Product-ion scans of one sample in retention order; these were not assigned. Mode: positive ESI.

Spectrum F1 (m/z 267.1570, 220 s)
Product m/z	abundance
98.0291	383
107.0489	332
117.0497	290
132.9593	332
147.1087	399
149.0947	337
155.1122	342
167.0572	383
167.1111	347
168.0633	435
173.0972	301
183.1013	394
185.0824	342
189.1557	357
194.0728	389
207.0603	290
249.1445	663
267.1587	1000

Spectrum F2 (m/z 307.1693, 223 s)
Product m/z	abundance
107.0482	471
113.0624	581
121.0646	361
126.9924	408
131.0498	1000
161.1292	550
163.1085	387
163.1339	335
165.0564	471
176.9708	345
181.0853	398
187.1105	696
201.1250	345
227.1202	345
269.1838	335
273.1843	340
291.1974	702
307.1665	513

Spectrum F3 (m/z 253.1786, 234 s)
Product m/z	abundance
86.0954	461
95.0462	500
101.0597	438
109.0993	800
121.1019	438
127.1089	808
137.1309	523
147.1172	639
161.1317	569
186.0299	492
189.1554	485
194.0199	485
216.0573	623
222.1568	454
235.1436	554
235.1705	723
237.1475	500
253.1787	1000

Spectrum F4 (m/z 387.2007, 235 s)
Product m/z	abundance
143.0701	398
161.0795	428
169.0851	506
193.1293	286
197.0664	266
243.1852	286
287.0933	321
305.2133	305
349.2427	406
353.1944	278
353.2311	436
357.1310	367
367.2090	336
369.2163	382
371.2781	359
385.2196	363
385.2576	421
387.2048	1000

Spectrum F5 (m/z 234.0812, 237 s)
Product m/z	abundance
105.0325	174
143.0360	221
147.1230	188
153.1239	211
156.0626	221
159.1345	171
168.7906	171
171.1983	227
180.1424	201
193.0880	194
209.0442	184
212.1019	230
215.0942	184
217.1105	237
217.1449	856
222.0709	191
230.9590	207
234.0822	1000

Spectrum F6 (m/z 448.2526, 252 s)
Product m/z	abundance
99.0421	165
107.0878	97
123.0799	116
125.0983	115
132.1010	142
171.0967	125
189.1131	173
227.1278	1000
243.1190	204
245.1377	141
271.1474	95
393.2597	164
413.2148	942
413.2608	95
414.2206	109
431.2225	156
431.2485	145
446.2670	136

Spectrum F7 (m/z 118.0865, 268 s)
Product m/z	abundance
108.0198	201
118.0860	1000

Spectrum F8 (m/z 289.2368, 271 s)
Product m/z	abundance
84.0511	442
91.0526	430
95.0842	473
99.0788	527
109.1001	527
112.0816	418
123.1134	618
131.0998	412
141.0930	412
147.0794	418
153.1287	849
169.1238	418
209.1192	612
212.1682	497
217.1947	830
227.1301	939
255.1608	1000
271.1375	418

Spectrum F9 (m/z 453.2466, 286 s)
Product m/z	abundance
121.0993	120
125.0933	102
149.0620	110
162.9639	75
167.1085	73
209.1149	135
209.1823	103
227.1354	97
233.0751	177
267.1225	113
273.1184	71
289.1604	82
434.2538	107
437.2373	114
451.2263	85
451.2327	102
451.2682	163
453.2417	1000

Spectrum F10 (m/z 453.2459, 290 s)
Product m/z	abundance
125.0996	47
149.0568	61
157.0844	58
163.1102	102
164.1129	52
209.0759	63
227.1280	90
243.1421	52
251.1229	57
313.2127	50
351.2172	48
377.2391	51
405.1933	47
414.6794	50
416.2293	58
421.2507	59
451.2660	139
453.2464	1000

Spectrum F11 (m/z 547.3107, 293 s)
Product m/z	abundance
95.0458	153
171.0992	163
189.1120	160
199.1146	141
227.1328	222
233.0803	305
245.1366	360
337.1047	1000
338.1052	418
341.1997	173
359.2083	180
369.2269	203
387.2008	244
407.2206	143
415.2345	150
512.2917	158
529.3003	288
545.3430	199

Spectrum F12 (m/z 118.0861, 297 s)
Product m/z	abundance
117.0582	126
118.0852	1000

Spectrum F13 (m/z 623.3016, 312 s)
Product m/z	abundance
131.0861	34
189.1077	37
199.1424	29
209.0779	64
271.1768	29
335.2193	28
337.1024	61
415.2246	30
417.2615	29
435.1970	100
436.2142	28
437.2114	119
504.3497	28
603.3823	33
620.3821	30
621.3587	48
621.4189	51
623.3043	1000

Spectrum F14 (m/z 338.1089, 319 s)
Product m/z	abundance
119.0843	101
125.0600	94
127.1158	90
151.1308	95
167.1034	87
173.1155	95
180.1452	95
207.1747	86
230.0417	112
247.2071	94
291.1879	88
319.1930	110
319.2646	109
321.1605	90
321.2389	94
323.1796	91
336.2224	153
338.1065	1000

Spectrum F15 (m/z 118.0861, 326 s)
Product m/z	abundance
108.1852	52
118.0851	1000

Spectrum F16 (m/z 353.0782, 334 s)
Product m/z	abundance
81.0835	331
97.9444	343
149.0631	395
166.0889	343
169.0878	506
175.1168	355
195.0292	343
205.0400	343
217.0842	343
229.0929	349
233.2324	413
282.1137	337
288.1994	471
319.2202	343
334.2292	558
337.2669	372
351.2089	448
353.0759	1000

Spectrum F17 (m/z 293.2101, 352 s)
Product m/z	abundance
81.0712	85
110.1021	84
125.0949	135
151.1109	89
159.1199	87
183.1727	112
191.1763	94
194.1230	99
253.2132	89
257.2106	260
257.2350	84
259.2056	87
275.2009	154
275.2133	138
275.2553	99
276.2042	112
277.2186	134
293.2118	1000

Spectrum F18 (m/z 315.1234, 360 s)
Product m/z	abundance
105.0325	191
149.0599	1000
150.0631	131

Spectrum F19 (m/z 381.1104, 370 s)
Product m/z	abundance
102.0572	148
113.0584	188
123.0810	153
143.1075	132
149.0670	132
163.1520	150
183.8272	153
185.1339	130
207.1034	142
239.0927	135
265.2590	145
269.2332	140
310.2404	145
323.3125	145
347.2145	155
379.1416	183
379.2887	249
381.1120	1000

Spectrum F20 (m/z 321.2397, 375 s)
Product m/z	abundance
83.0862	81
99.0768	96
125.1331	98
135.1201	79
161.1339	131
168.2022	90
179.1033	86
183.1455	83
185.1308	81
193.1597	91
207.1573	82
263.2347	179
275.2049	81
280.1304	78
281.2465	198
299.3363	93
319.2238	96
321.2377	1000

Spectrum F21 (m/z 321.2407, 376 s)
Product m/z	abundance
89.0608	59
95.0488	61
97.0992	55
118.0671	73
149.1386	54
151.1114	79
161.0691	66
169.0907	66
185.1313	55
199.1682	60
245.2382	53
281.2471	86
295.1867	60
302.2191	52
303.2275	97
305.2458	86
319.2230	93
321.2400	1000

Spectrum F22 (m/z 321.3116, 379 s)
Product m/z	abundance
83.1029	52
93.1221	48
97.1180	57
108.9445	49
125.1234	56
131.0609	53
151.1277	82
163.1906	50
166.1653	47
168.1909	48
173.1684	48
185.1344	48
203.1826	55
245.2810	68
263.2895	114
281.3131	55
319.2891	106
321.3117	1000

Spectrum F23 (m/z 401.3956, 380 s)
Product m/z	abundance
123.0617	202
141.0805	344
159.0990	571
163.1468	113
169.0883	582
187.1067	1000
197.0970	95
215.1145	772
216.1194	88
225.1749	91
243.1940	155
244.1981	72
271.2029	718
272.2039	88
299.2829	333
300.2917	75
327.2892	156
401.3936	76

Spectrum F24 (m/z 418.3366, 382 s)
Product m/z	abundance
123.0350	176
141.0497	432
159.0625	209
160.0703	186
169.0517	513
187.0667	963
197.0517	174
197.1198	171
215.0660	691
216.0734	194
243.1405	211
271.1419	1000
272.1439	395
299.2159	410
327.2160	254
345.2283	174
401.3070	656
402.3103	284

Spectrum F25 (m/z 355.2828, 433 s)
Product m/z	abundance
81.0673	75
83.0880	95
91.0518	104
115.1134	77
133.0993	72
135.1190	87
147.1180	70
151.1477	77
165.1662	76
166.0692	93
218.1984	71
245.2244	108
263.2409	91
293.0756	79
338.4174	80
339.2371	77
353.2651	205
355.2814	1000

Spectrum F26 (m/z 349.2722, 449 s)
Product m/z	abundance
91.0567	79
125.0646	81
127.1483	74
133.0924	73
149.1313	78
151.0964	235
159.1148	77
163.1444	82
178.0942	79
251.0603	79
251.2399	80
264.2855	77
309.2819	72
313.2730	76
331.2574	87
333.3053	221
347.2570	252
349.2711	1000

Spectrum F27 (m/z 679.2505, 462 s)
Product m/z	abundance
179.0792	61
187.0941	60
188.1042	54
190.1710	55
207.1057	54
239.1443	58
247.0629	54
297.1734	96
337.1040	572
338.1068	115
365.1357	1000
365.2053	90
366.1397	144
367.1383	66
407.3604	80
675.4581	66
676.4619	119
677.4704	207

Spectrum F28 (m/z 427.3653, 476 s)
Product m/z	abundance
89.1170	536
99.0789	576
121.1146	576
141.1264	520
149.1329	1000
151.0745	536
153.1018	760
157.0825	616
163.1524	576
175.1089	544
180.9892	544
189.1658	632
203.1799	592
213.1425	536
243.2108	536
293.2881	576
408.3595	712
425.3370	808

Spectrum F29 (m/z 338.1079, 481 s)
Product m/z	abundance
99.0036	62
137.0912	71
160.9778	79
166.0948	71
223.2126	57
253.1901	60
273.2593	80
273.8413	77
280.7061	75
306.9258	57
320.2878	64
321.1742	64
321.2383	62
329.9867	64
336.0956	67
336.2669	67
336.3306	70
338.1091	1000

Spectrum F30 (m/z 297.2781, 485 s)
Product m/z	abundance
85.0992	654
97.1023	741
115.0785	562
125.0933	586
125.1311	771
135.1190	463
143.1086	488
178.2080	500
179.1859	444
181.1574	469
199.1723	451
213.1918	537
239.2379	605
257.2457	1000
258.2488	488
261.2613	605
279.2661	957
280.2713	586

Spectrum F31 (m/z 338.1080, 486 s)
Product m/z	abundance
107.0900	125
121.0994	134
136.1180	143
167.1406	126
172.0892	117
177.1654	119
198.2292	117
199.2044	128
210.9370	119
254.2497	123
261.2594	205
278.7617	119
287.8015	134
313.2762	112
319.3066	145
329.2619	110
332.6830	147
338.1080	1000

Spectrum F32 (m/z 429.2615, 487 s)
Product m/z	abundance
97.0671	92
123.1180	74
141.1239	81
159.1028	84
163.1188	95
173.1312	74
208.1057	92
217.1429	77
221.0592	69
223.1269	71
309.2844	70
311.2686	72
383.3213	101
391.2979	70
410.2251	71
413.3819	172
427.3531	201
429.2603	1000

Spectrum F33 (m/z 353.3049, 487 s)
Product m/z	abundance
121.0639	277
122.1033	277
135.1184	306
145.9800	301
155.1478	277
178.1683	335
184.1398	315
209.1908	306
217.1429	277
247.8795	325
259.2616	311
279.1734	281
307.2628	1000
308.2684	456
313.2832	281
319.2930	267
331.3609	345
342.1986	267

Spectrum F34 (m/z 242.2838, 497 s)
Product m/z	abundance
105.0386	135
107.0837	170
113.8692	165
120.0799	112
125.0911	154
139.1074	172
179.0130	89
179.9637	101
187.1107	138
189.1118	115
197.1140	106
213.1628	92
221.9140	122
230.2286	57
242.2868	1000

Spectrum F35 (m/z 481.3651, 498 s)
Product m/z	abundance
97.0983	97
141.0529	101
141.0883	103
149.0591	161
177.0901	101
177.1135	112
245.2261	117
255.2322	400
256.2553	109
283.1781	126
311.2945	106
337.0981	170
465.3766	371
465.4310	100
466.3821	199
467.3843	135
479.3530	110
481.3624	1000

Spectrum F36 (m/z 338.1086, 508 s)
Product m/z	abundance
125.1312	40
143.1027	49
147.1169	68
149.1336	40
211.0640	40
212.1687	54
227.7531	48
231.2886	44
236.0409	51
253.2254	47
275.2749	41
294.1831	43
294.9610	50
296.1571	41
315.1790	43
319.2919	52
336.1983	50
338.1100	1000

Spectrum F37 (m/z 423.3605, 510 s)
Product m/z	abundance
95.0869	491
109.1036	426
141.0891	667
162.9829	458
180.9888	875
205.1915	477
231.2134	495
237.0521	435
271.2376	440
293.1140	454
327.2700	704
328.2705	556
339.2719	639
349.1775	486
367.1796	403
407.3779	394
408.3681	477
423.3613	1000

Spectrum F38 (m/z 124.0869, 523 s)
Product m/z	abundance
123.0904	148
123.1180	24
124.0389	37
124.0864	1000
124.1413	17

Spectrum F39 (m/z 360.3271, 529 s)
Product m/z	abundance
101.0246	36
105.0764	231
106.0803	45
107.1294	34
113.0345	49
163.1413	1000
164.0472	37
164.1457	142
178.0974	34
201.1984	38
265.3211	35
302.3519	33
343.2911	35

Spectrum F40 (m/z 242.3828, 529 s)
Product m/z	abundance
99.0836	932
109.1057	576
119.1306	729
159.8170	983
173.1492	695
175.1012	542
181.0628	881
184.9601	813
185.2306	1000
221.0780	746
237.0450	424
239.1004	779

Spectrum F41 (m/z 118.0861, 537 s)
Product m/z	abundance
117.0689	253
118.0647	174
118.0857	1000
118.1214	347

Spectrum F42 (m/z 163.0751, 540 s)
Product m/z	abundance
105.0316	344
105.0570	152
106.0639	179
124.0882	233
135.0902	20
146.0713	182
163.0774	1000

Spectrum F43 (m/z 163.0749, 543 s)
Product m/z	abundance
98.9602	316
104.0427	485
105.0343	721
105.0549	448
117.9611	294
123.0915	346
136.0878	338
147.0820	507
157.9857	368
163.0772	1000

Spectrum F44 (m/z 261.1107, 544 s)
Product m/z	abundance
103.0555	710
128.1127	812
136.0854	435
205.1652	884
207.1288	725
227.1653	1000
229.1409	739
239.2030	246
243.1358	870
259.1653	334

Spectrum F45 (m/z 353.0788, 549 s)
Product m/z	abundance
125.0198	292
151.0866	227
158.9640	259
174.1290	255
216.9230	236
221.0766	315
272.1467	241
303.8725	231
307.1524	245
307.2116	296
331.3062	264
333.2029	259
334.2196	259
334.3089	504
335.3164	282
351.2158	1000
351.3002	259
353.0765	347

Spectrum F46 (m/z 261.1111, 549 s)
Product m/z	abundance
168.1095	774
177.0501	1000
178.0593	871
193.0824	855
203.0805	581
203.1117	387
205.0854	1000
219.1096	548
227.1606	855
234.1905	500
243.1853	662

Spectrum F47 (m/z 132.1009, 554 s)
Product m/z	abundance
86.0962	461
87.0988	106
109.0818	93
132.1009	1000

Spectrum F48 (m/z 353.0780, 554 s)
Product m/z	abundance
136.1198	326
184.2173	314
215.0614	285
216.9165	395
221.1470	297
226.9489	570
271.1679	314
293.1361	302
296.3406	343
312.9900	302
333.9010	413
334.3013	308
335.2531	372
350.9863	262
351.1750	582
351.2130	1000
351.2917	297
353.0745	959

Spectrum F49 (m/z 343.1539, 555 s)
Product m/z	abundance
86.0952	109
90.9766	281
105.0327	225
109.1068	122
125.0618	130
158.9637	118
163.0752	1000
164.0819	355
167.1414	110
214.9975	151
218.9209	126
255.1705	120
289.1409	112
325.2370	126
327.1955	118
341.1907	122
341.2738	153
341.4021	153

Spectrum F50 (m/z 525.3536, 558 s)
Product m/z	abundance
76.0309	44
107.0815	50
230.9133	44
231.0523	51
235.1555	48
236.2695	61
264.7081	51
270.2395	116
283.2249	85
307.2740	45
327.2060	46
491.4686	71
505.4691	46
509.4047	67
522.6008	57
523.3297	58
523.6016	50
525.3540	1000

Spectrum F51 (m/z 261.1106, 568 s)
Product m/z	abundance
76.0622	204
79.0628	148
110.0788	198
174.0870	142
179.0367	195
184.1044	195
188.1125	172
189.0788	98
192.1884	172
195.2456	124
212.1278	44
215.0912	136
219.0713	169
227.1232	130
249.8391	231
249.9931	41
259.2804	201
261.1100	1000

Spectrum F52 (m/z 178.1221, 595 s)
Product m/z	abundance
91.0508	133
110.9042	168
119.0463	296
120.0537	160
121.0752	83
139.0863	141
141.0625	72
178.1246	1000

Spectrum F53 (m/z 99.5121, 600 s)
Product m/z	abundance
78.0027	61
78.9974	115
79.0169	141
83.0065	58
87.0035	1000
88.0032	401
88.0226	131
90.9473	62
91.0224	73
92.1009	68
96.0096	417
97.0091	196
97.0298	65
98.0056	68

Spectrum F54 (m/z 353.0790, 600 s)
Product m/z	abundance
115.1092	139
132.1010	175
149.0655	141
168.9146	131
187.9027	136
208.9092	119
208.9293	109
232.0630	119
238.9940	100
245.7838	136
271.9665	112
280.9562	124
287.8417	182
316.0722	107
327.8780	139
331.2196	158
332.8495	146
353.0778	1000

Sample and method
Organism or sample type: Homo sapiens
Instrument: maXis
Preparation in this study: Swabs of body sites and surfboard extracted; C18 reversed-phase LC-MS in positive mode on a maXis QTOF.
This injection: method: C18 reversed phase, positive mode, maXis; material: skin swab: Head
Project: Surferbiome Ireland
